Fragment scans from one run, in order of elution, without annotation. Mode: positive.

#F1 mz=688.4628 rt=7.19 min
above 50% of base peak at m/z 688.4643 187.0961.
15-50% at m/z 111.0435.
below 15% at m/z 627.4799 473.2181 469.3325 417.3174 385.2317 379.1817 353.1474 335.1878 319.2322 292.2390 291.2394 285.1727 283.2663 275.1216 254.1696 248.2192 247.2006 224.0430 222.1154 203.0943 191.1060 175.0931 166.0952 151.1032 133.0826.

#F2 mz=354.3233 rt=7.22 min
above 50% of base peak at m/z 354.3192 331.3008.
15-50% at m/z 332.3071.
below 15% at m/z 350.3134 335.2635 333.2972 314.2900 313.2937 290.2644 289.2458 287.2629 281.1053 188.8115 166.0629 127.0952 123.1197 117.0693 113.0724 97.8852 97.0460 95.0143.

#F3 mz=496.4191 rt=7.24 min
above 50% of base peak at m/z 496.4262 479.3914.
15-50% at m/z 480.4005 283.1810 133.0831.
below 15% at m/z 481.3941 473.2003 455.3000 451.3306 438.3557 435.3982 435.1936 330.3052 329.3144 284.1819 267.1103 259.1658 251.0875 245.1512 221.1104 195.1252 189.1294 178.1227 178.1103 176.1039 175.0944 173.0807 127.1456.

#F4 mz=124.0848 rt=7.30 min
above 50% of base peak at m/z 124.0871.
below 15% at m/z 115.9516.

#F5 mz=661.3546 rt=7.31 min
above 50% of base peak at m/z 661.3531.
below 15% at m/z 659.4511 642.4651 545.4082 541.4074 469.2246 463.2491 443.2832 407.0834 401.1345 381.2146 364.2090 331.2719 325.2694 317.2362 317.1718 311.2609 283.1072 277.2074 277.0995 255.1610 235.1250 233.1781 201.1671 137.0489 133.0845 115.0764 107.0164.

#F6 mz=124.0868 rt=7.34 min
above 50% of base peak at m/z 124.0863.
15-50% at m/z 124.0347.
below 15% at m/z 123.0862.

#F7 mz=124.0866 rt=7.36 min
above 50% of base peak at m/z 124.0880.
below 15% at m/z 124.0584 124.0389 123.9621 123.0855.

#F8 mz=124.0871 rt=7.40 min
above 50% of base peak at m/z 124.0854.
below 15% at m/z 107.0594.

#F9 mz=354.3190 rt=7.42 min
above 50% of base peak at m/z 354.3176 331.3009.
15-50% at m/z 332.3055.
below 15% at m/z 350.3123 349.3078 334.1088 333.2998 331.1982 313.2908 296.2851 274.0572 251.2665 230.1312 195.0270 175.1562 164.1181 161.1349 153.1655 147.0847 131.0893 129.0733 126.0326 115.0594 114.0757 113.0772 99.0580 95.0157 76.9999.

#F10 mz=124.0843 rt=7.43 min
above 50% of base peak at m/z 124.0857.
below 15% at m/z 83.0581.

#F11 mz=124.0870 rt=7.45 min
above 50% of base peak at m/z 124.0868.
below 15% at m/z 83.0603.

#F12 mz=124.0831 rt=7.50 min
above 50% of base peak at m/z 124.0873.
15-50% at m/z 124.0401.
below 15% at m/z 123.0957.

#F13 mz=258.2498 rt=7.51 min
above 50% of base peak at m/z 258.2508.
15-50% at m/z 223.1960 176.1437 140.1140 131.1113 113.0954 101.0536 89.0596.
below 15% at m/z 231.1797 178.1622 85.0987.

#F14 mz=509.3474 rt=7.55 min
above 50% of base peak at m/z 509.3430.
15-50% at m/z 493.4074 239.1440 177.1111 133.0833.
below 15% at m/z 507.3445 507.2975 494.4057 409.2435 397.2754 393.2206 364.3461 343.2561 340.2784 331.2048 326.2531 323.1476 299.2906 295.1872 283.1725 249.2582 230.1183 200.1547 197.0803 193.1250 124.0849 99.0767 95.0856.

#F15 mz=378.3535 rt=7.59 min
above 50% of base peak at m/z 361.3308.
below 15% at m/z 362.3375 359.3123 336.0106 332.9164 332.8878 288.0836 273.1241 265.0616 179.0546 151.1039 143.0672 113.1277 107.0859.

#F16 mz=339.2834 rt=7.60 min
above 50% of base peak at m/z 339.2860.
below 15% at m/z 337.2710 323.2739 321.3194 293.2865 233.1311 211.9663 181.1591.

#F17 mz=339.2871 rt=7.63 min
above 50% of base peak at m/z 339.2844.
below 15% at m/z 337.2425 321.2994 305.2116 279.1236 232.1522 205.0874 184.1434.

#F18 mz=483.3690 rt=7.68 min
above 50% of base peak at m/z 483.3677.
15-50% at m/z 481.3657.
below 15% at m/z 467.3838 463.3856 411.3680 393.3393 367.3445 353.1609 323.1405 321.3183 291.1992 264.1426 257.2406 247.1361 240.1572 239.2484 227.1289 225.0713 189.1136 187.1444 181.1191 171.0992 135.0827 125.0983 123.0825 97.0994 93.0675 86.1047.

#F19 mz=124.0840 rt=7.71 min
above 50% of base peak at m/z 124.0869.

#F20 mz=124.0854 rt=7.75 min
above 50% of base peak at m/z 124.0867.
below 15% at m/z 116.9717 107.0607.

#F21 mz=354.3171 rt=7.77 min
above 50% of base peak at m/z 354.3160 331.3019.
15-50% at m/z 349.3154 332.3014 117.0759.
below 15% at m/z 350.3178 349.1746 337.2651 331.8701 314.2959 313.2924 313.2436 295.2781 223.0870 211.0489 147.0858 145.1054 138.0542 121.0661 119.0765 100.0586 99.0623.

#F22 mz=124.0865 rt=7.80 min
above 50% of base peak at m/z 124.0867.
below 15% at m/z 115.9648.

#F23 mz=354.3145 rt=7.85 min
above 50% of base peak at m/z 354.3180 331.3044.
15-50% at m/z 332.3042 313.2909.
below 15% at m/z 349.3150 337.2039 315.3072 303.2807 299.2541 295.2914 277.1285 254.0828 229.1884 173.1163 168.0330 153.1148 149.0935 148.0822 147.1040 139.0750 131.0866 125.0945 117.0731 97.0998 97.0084 96.0133 85.0484 77.0072.

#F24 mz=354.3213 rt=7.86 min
above 50% of base peak at m/z 354.3196 331.3029.
15-50% at m/z 332.3062 313.2903 117.0736.
below 15% at m/z 349.3046 333.3036 331.3959 321.2536 314.2969 285.2603 268.2560 211.0380 195.0985 161.0941 155.1822 147.0914 131.0874 115.0570 113.0770 113.0257 102.0679 99.0623 97.0431 95.0148 90.0452 85.0604 75.0241.

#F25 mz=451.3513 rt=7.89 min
above 50% of base peak at m/z 203.1785 201.1653 187.1450.
15-50% at m/z 394.1296 391.3255 367.2359 335.2833 335.2313 327.2243 299.2667 275.2094 265.1998 261.1826 248.1823 241.1908 235.1624 217.1893 213.1673 199.1499 190.1621 177.1638 173.1286 152.1531 105.0714 101.0719.
below 15% at m/z 256.2123 204.1852 191.1794.

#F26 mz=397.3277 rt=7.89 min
above 50% of base peak at m/z 397.3322.
15-50% at m/z 395.2378 337.1830 119.0882 112.1220.
below 15% at m/z 395.7299 395.3699 393.8663 363.2218 361.3058 356.2115 309.1363 180.0707 145.0984 121.0978 97.0327.

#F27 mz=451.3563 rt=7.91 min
above 50% of base peak at m/z 451.3496.
15-50% at m/z 449.3239 391.3315 241.1956 187.1507 177.1635 137.1096 95.0883.
below 15% at m/z 392.3364 361.2939 341.2027 327.3077 307.2349 275.2049 261.1816 219.2066 217.1898 205.1502 203.1787 201.1615 193.1588 188.1438 179.0984 175.1196 174.1365 135.1035 111.0443 87.0821.

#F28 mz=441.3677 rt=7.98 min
above 50% of base peak at m/z 441.3718.
below 15% at m/z 439.3047 439.1410 425.3716 423.3162 421.1972 411.3050 351.3013 329.2937 287.2316 275.2017 263.1981 255.2088 245.1941 235.2347 233.1441 231.2232 195.1333 193.0797 191.1709 187.1105 168.0435 163.1433 149.0947.

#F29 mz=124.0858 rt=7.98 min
above 50% of base peak at m/z 124.0874.
below 15% at m/z 124.0395 123.0934 123.0514.

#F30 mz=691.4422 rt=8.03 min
above 50% of base peak at m/z 691.4424.
15-50% at m/z 505.3494 209.0764.
below 15% at m/z 689.4957 689.4251 687.4308 653.4392 577.3649 503.3432 456.3701 455.3817 437.2158 435.2102 432.3881 415.2216 398.2572 397.2192 387.8918 298.2657 253.0943 228.1590 227.1290 211.0920 183.0593 168.0725 162.8940 147.0840 109.1002.

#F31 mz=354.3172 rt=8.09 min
above 50% of base peak at m/z 354.3177 331.3013.
15-50% at m/z 332.3032.
below 15% at m/z 350.3276 349.3119 336.3016 333.3029 315.3785 314.2926 313.2922 312.1975 254.0998 251.2708 222.0534 189.0597 150.1008 147.0834 139.1445 132.0890 131.0880 129.0720 117.0736 113.1270 101.0383 99.0615 95.0173 87.0286 75.0276.

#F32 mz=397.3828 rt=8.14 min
above 50% of base peak at m/z 397.3784.
15-50% at m/z 395.3041 381.1863 315.3069 311.1463 296.3037 283.2602 275.2757 205.1608 203.1798 192.1821 189.1580 175.1476 149.1257 135.1129 121.1080 91.0517.
below 15% at m/z 395.3755 381.3143 339.2713 294.1470 262.0379.

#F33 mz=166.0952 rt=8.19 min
above 50% of base peak at m/z 166.0975.
15-50% at m/z 124.0878.
below 15% at m/z 125.0744 123.0156.

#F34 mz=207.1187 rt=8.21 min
above 50% of base peak at m/z 165.1122.
15-50% at m/z 167.1014 166.1195 150.0785.

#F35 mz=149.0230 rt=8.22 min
above 50% of base peak at m/z 149.0237.
15-50% at m/z 149.0569 148.0905.
below 15% at m/z 149.1113.

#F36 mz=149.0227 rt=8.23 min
above 50% of base peak at m/z 149.0213.
15-50% at m/z 121.0299.
below 15% at m/z 93.0324.

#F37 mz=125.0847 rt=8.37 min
above 50% of base peak at m/z 124.0870.
15-50% at m/z 125.0810.
below 15% at m/z 124.3739 124.0384.

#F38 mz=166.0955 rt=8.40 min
above 50% of base peak at m/z 166.0981.
15-50% at m/z 124.0916.
below 15% at m/z 125.0723 107.0074.

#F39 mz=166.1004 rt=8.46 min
above 50% of base peak at m/z 166.0965.
below 15% at m/z 125.0891 124.0892 84.0434.

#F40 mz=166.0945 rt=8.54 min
above 50% of base peak at m/z 166.0967.
below 15% at m/z 149.0746 125.0804 125.0612 124.0877 82.0276.

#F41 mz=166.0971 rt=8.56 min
above 50% of base peak at m/z 166.0991.
below 15% at m/z 149.1019 125.0811 124.0840 85.0376.

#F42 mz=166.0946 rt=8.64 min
above 50% of base peak at m/z 124.0857.
15-50% at m/z 125.0669.
below 15% at m/z 148.0841 97.0771.

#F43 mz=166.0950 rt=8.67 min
above 50% of base peak at m/z 166.0970.
15-50% at m/z 124.0854.
below 15% at m/z 139.0459 125.0708 107.0642.

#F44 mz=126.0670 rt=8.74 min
above 50% of base peak at m/z 126.0664 125.0846.
15-50% at m/z 126.0906.
below 15% at m/z 125.2474.

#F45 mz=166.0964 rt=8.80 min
above 50% of base peak at m/z 166.0968.
15-50% at m/z 124.0867.
below 15% at m/z 148.0889 125.1501 125.0899 125.0700 110.0978 85.0466.

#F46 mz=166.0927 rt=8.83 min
above 50% of base peak at m/z 124.0855.
below 15% at m/z 148.0895 142.0251 125.0864 120.1103 110.0567.

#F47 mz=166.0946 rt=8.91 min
above 50% of base peak at m/z 166.0965.
15-50% at m/z 124.0856.
below 15% at m/z 138.0612 84.0467.

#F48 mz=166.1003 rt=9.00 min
above 50% of base peak at m/z 166.0975.
below 15% at m/z 151.0911 151.0102 148.0826 125.0716 124.0843.

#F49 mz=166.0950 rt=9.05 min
above 50% of base peak at m/z 166.0983.
15-50% at m/z 124.0864.
below 15% at m/z 125.0843 125.0645 74.9865.

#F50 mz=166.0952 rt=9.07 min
above 50% of base peak at m/z 166.0970.
15-50% at m/z 124.0869.
below 15% at m/z 151.0120 125.0944.

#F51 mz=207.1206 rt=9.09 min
above 50% of base peak at m/z 207.1232.
15-50% at m/z 166.0930 165.1131.
below 15% at m/z 191.9804 167.0978 166.8304 164.8173 148.0877 124.0833 92.0949.

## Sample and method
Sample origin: Homo sapiens
MS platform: maXis
Preparation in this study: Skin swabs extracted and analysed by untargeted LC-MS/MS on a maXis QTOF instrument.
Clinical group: healthy
Material: skin swab
Data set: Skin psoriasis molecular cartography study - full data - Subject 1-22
